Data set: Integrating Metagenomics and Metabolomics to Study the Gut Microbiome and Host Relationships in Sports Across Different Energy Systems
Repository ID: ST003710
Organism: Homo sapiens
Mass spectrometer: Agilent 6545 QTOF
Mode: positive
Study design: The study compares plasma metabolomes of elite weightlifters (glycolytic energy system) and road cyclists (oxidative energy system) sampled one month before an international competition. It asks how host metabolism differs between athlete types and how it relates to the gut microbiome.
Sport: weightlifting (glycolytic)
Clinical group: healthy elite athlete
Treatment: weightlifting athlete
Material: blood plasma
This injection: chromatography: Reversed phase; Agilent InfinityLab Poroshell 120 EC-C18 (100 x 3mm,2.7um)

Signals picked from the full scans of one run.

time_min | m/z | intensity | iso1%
14.91 | 591.459 | 1.8e3 | -
14.91 | 911.516 | 1.6e3 | -
14.91 | 858.494 | 1.4e3 | -
14.93 | 473.363 | 4.6e3 | -
14.93 | 513.356 | 3.7e3 | -
14.93 | 467.374 | 3.7e3 | -
14.93 | 596.510 | 3.3e3 | -
14.93 | 713.501 | 2.5e3 | -
14.93 | 948.480 | 2.1e3 | -
14.93 | 751.557 | 1.7e3 | -
14.93 | 972.465 | 1.3e3 | -
14.93 | 494.394 | 1.3e3 | -
14.93 | 556.443 | 1.2e3 | -
14.93 | 950.482 | 1.1e3 | -
14.94 | 361.168 | 3.4e3 | -
14.94 | 836.662 | 3.0e3 | -
14.94 | 823.532 | 2.7e3 | -
14.94 | 816.632 | 2.3e3 | -
14.94 | 135.117 | 2.2e3 | -
14.94 | 354.337 | 2.1e3 | -
14.94 | 557.381 | 2.1e3 | -
14.94 | 822.597 | 2.0e3 | -
14.94 | 767.536 | 2.0e3 | -
14.94 | 856.715 | 1.6e3 | -
14.94 | 795.520 | 1.2e3 | -
14.96 | 774.600 | 5.4e3 | 44
14.96 | 407.335 | 2.4e3 | -
14.96 | 931.497 | 2.1e3 | -
14.96 | 830.682 | 1.5e3 | -
14.96 | 853.554 | 1.4e3 | -
14.98 | 788.667 | 7.0e3 | -
14.98 | 399.250 | 2.5e3 | -
14.98 | 797.679 | 1.4e3 | -
14.99 | 781.621 | 3.7e3 | -
14.99 | 775.569 | 3.5e3 | 76
14.99 | 910.514 | 2.4e3 | -
14.99 | 717.555 | 2.1e3 | -
14.99 | 98.972 | 2.1e3 | -
14.99 | 298.380 | 1.6e3 | -
14.99 | 925.486 | 1.5e3 | -
